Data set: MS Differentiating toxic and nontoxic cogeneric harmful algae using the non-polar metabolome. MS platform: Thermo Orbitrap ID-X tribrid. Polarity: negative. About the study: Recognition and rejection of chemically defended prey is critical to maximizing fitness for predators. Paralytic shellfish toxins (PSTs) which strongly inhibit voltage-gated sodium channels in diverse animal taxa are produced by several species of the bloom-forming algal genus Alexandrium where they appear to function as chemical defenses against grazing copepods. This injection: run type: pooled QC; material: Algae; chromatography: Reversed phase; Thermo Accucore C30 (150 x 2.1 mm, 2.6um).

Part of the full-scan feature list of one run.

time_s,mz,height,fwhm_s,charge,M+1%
94,541.339,1.9e5,45,-,-
95,446.313,6.2e5,7,1,28
95,538.751,4.3e5,7,1,23
95,546.743,4.3e5,6,1,15
95,496.306,3.2e5,7,1,49
95,469.318,3.1e5,40,-,-
95,1025.479,1.2e5,11,1,54
95,574.320,2.7e5,8,1,28
95,481.258,1.7e5,8,-,-
95,226.995,1.3e5,15,-,-
96,881.418,1.7e5,6,1,56
96,537.345,1.3e5,27,-,-
96,463.217,3.8e5,11,1,30
97,341.212,6.4e5,10,-,-
97,477.271,1.3e5,8,-,-
97,353.200,6.3e5,4,1,21
97,359.222,3.8e5,13,1,29
97,295.228,1.7e5,10,-,-
97,1067.701,1.6e5,7,1,71
97,861.411,1.3e5,13,-,-
98,383.223,2.7e5,7,1,29
98,1097.713,2.1e5,4,-,-
98,263.166,1.4e5,7,-,-
98,566.354,1.2e5,8,-,-
100,466.295,1.4e5,6,-,-
100,613.395,1.4e5,45,-,-
100,1021.502,2.2e5,20,-,-
100,895.434,2.1e5,3,1,31
100,342.215,1.5e5,13,-,-
100,433.281,1.4e5,8,-,-
101,397.227,3.2e5,8,1,32
101,435.312,2.1e5,7,1,31
101,736.323,1.3e5,9,-,-
101,411.254,2.4e5,6,1,36
101,249.150,1.8e5,7,-,-
101,440.310,1.5e5,18,-,-
102,397.238,3.2e5,7,1,32
102,513.344,2.8e5,46,-,-
102,771.381,1.6e5,7,-,-
102,464.256,1.5e5,6,-,-
102,299.259,1.5e5,6,-,-
102,426.295,1.5e5,6,-,-
102,674.352,5.9e5,8,1,39
102,539.360,2.8e5,30,-,-
102,555.353,2.0e5,20,-,-
102,788.975,1.8e5,6,-,-
102,573.283,1.6e5,7,-,-
102,355.019,1.3e5,31,-,-
102,423.007,1.3e5,16,-,-
103,546.345,7.4e5,7,1,37
103,371.280,5.4e5,7,1,26
103,439.307,5.3e5,14,-,-
103,455.338,4.2e5,12,1,44
103,457.318,3.6e5,10,-,-
103,1144.680,2.6e5,6,1,83
103,651.300,2.3e5,7,-,-
103,468.342,1.9e5,7,-,-
103,291.008,1.5e5,45,-,-
103,357.291,1.3e5,4,-,-
103,501.287,1.3e5,7,-,-
103,1729.099,1.3e5,4,1,111
103,441.323,7.6e5,22,-,-
103,365.269,5.6e5,6,1,20
103,465.323,2.5e5,10,1,24
103,479.339,1.9e5,33,-,-
103,441.253,1.8e5,6,-,-
103,1268.711,1.7e5,3,1,81
103,581.369,1.5e5,49,-,-
103,357.301,1.4e5,13,-,-
104,562.253,3.4e5,7,1,41
104,611.379,1.6e5,21,-,-
105,720.344,3.0e5,6,1,54
105,509.349,2.4e5,31,-,-
105,385.259,2.4e5,8,-,-
105,571.385,1.7e5,28,-,-
105,567.353,1.6e5,33,-,-
105,446.245,1.5e5,6,-,-
105,551.360,1.5e5,13,-,-
105,433.181,1.3e5,6,-,-
105,192.989,1.3e5,50,-,-
105,673.415,1.3e5,5,-,-
105,559.312,5.3e5,7,1,38
105,442.326,2.2e5,11,-,-
105,357.207,2.1e5,6,-,-
105,595.385,1.7e5,28,-,-
105,485.280,1.3e5,3,-,-
105,524.369,1.2e5,6,-,-
106,666.386,6.4e5,4,1,35
106,703.439,1.6e5,3,-,-
106,484.337,1.5e5,39,-,-
106,669.422,1.4e5,34,-,-
106,577.301,7.5e5,6,1,29
106,386.299,2.2e5,8,-,-
106,373.010,1.5e5,69,-,-
106,863.426,1.3e5,17,-,-
107,392.248,4.9e5,6,-,-
107,423.312,4.7e5,25,1,35
107,311.259,3.8e5,6,1,20
107,250.145,3.7e5,5,-,-
107,471.333,1.7e5,39,-,-
107,837.431,1.4e5,3,-,-
107,243.197,1.2e5,12,-,-
107,691.349,3.8e5,12,1,50
107,483.295,1.4e5,6,-,-
108,385.296,8.2e5,9,-,-
108,429.322,2.1e5,13,1,37
108,393.172,1.5e5,8,-,-
108,323.013,1.5e5,65,-,-
108,487.020,1.3e5,20,-,-
108,731.365,1.3e5,5,-,-
108,197.808,5.6e5,3,-,-
108,313.239,5.2e5,11,1,24
108,520.350,4.8e5,6,1,26
108,195.811,4.6e5,5,-,-
108,170.833,4.1e5,4,-,-
108,199.805,3.2e5,5,-,-
108,168.836,3.1e5,3,-,-
108,653.301,2.0e5,14,-,-
108,172.830,1.9e5,5,-,-
108,1023.518,1.7e5,11,-,-
108,200.859,1.6e5,6,-,-
108,393.251,1.2e5,4,-,-
108,1022.505,1.2e5,20,-,-
109,656.401,3.2e5,4,1,40
109,481.258,2.5e5,7,1,35
109,313.275,1.9e5,6,-,-
110,383.259,5.2e5,6,1,29
110,453.323,3.8e5,29,-,-
110,379.285,2.9e5,7,1,33
110,412.315,2.8e5,20,-,-
110,506.162,1.9e5,6,-,-
110,719.365,1.7e5,8,-,-
110,369.207,1.6e5,4,-,-
110,449.236,1.5e5,7,-,-
110,341.269,7.3e5,7,1,28
110,507.274,4.6e5,6,1,38
110,608.380,4.3e5,6,1,35
110,159.975,2.6e5,12,-,-
110,537.381,2.5e5,12,-,-
111,399.312,5.2e5,11,-,-
111,707.470,4.4e5,4,1,45
111,527.360,3.0e5,22,1,42
111,423.236,2.8e5,7,1,30
111,371.316,2.3e5,6,-,-
111,857.433,2.2e5,13,-,-
111,259.002,1.7e5,17,-,-
111,706.473,1.5e5,4,-,-
111,1039.512,1.5e5,8,-,-
111,725.379,1.4e5,7,-,-
111,403.195,1.4e5,2,-,-
111,395.244,1.3e5,6,-,-
111,455.014,1.3e5,58,-,-
111,437.328,4.2e5,23,1,33
111,197.808,4.1e5,3,-,-
111,510.081,2.2e5,3,-,-
111,641.336,1.7e5,11,-,-
111,909.449,1.6e5,7,-,-
111,910.453,1.5e5,3,-,-
111,756.433,1.5e5,6,-,-
112,443.338,2.3e5,17,-,-
112,353.215,2.2e5,9,-,-
112,569.369,2.1e5,21,-,-
112,449.164,1.7e5,5,-,-
112,353.212,6.7e5,6,1,26
112,861.434,2.0e5,6,1,42
112,733.381,1.9e5,6,-,-
112,458.236,1.5e5,3,-,-
112,519.274,1.3e5,7,-,-
113,257.213,4.5e5,7,1,22
113,483.333,4.3e5,29,-,-
113,419.302,1.3e5,6,-,-
113,1049.533,1.7e5,18,-,-
113,923.465,1.6e5,6,-,-
113,1263.361,1.5e5,4,1,103
113,875.444,1.4e5,18,1,58
114,467.338,6.2e5,33,-,-
114,869.548,3.9e5,7,1,51
114,553.376,3.5e5,28,1,35
114,413.177,2.5e5,4,-,-
114,524.369,1.6e5,3,-,-
114,400.315,1.5e5,19,-,-
114,1023.732,1.4e5,4,-,-
114,440.196,1.2e5,3,-,-
114,609.328,7.5e5,6,1,35
114,477.126,7.0e5,4,1,20
114,497.349,5.3e5,28,1,32
114,823.542,3.3e5,7,1,49
114,461.268,3.1e5,6,1,27
114,491.194,2.7e5,4,-,-
114,537.184,2.5e5,5,-,-
114,457.354,2.3e5,12,-,-
114,861.464,1.5e5,11,-,-
114,599.380,1.3e5,49,-,-
114,437.023,1.2e5,33,-,-
115,935.465,1.9e5,6,1,60
115,625.395,1.7e5,27,-,-
115,1293.370,1.6e5,4,1,82
115,1001.387,1.5e5,3,1,54
115,385.332,1.5e5,5,-,-
115,395.153,1.3e5,6,-,-
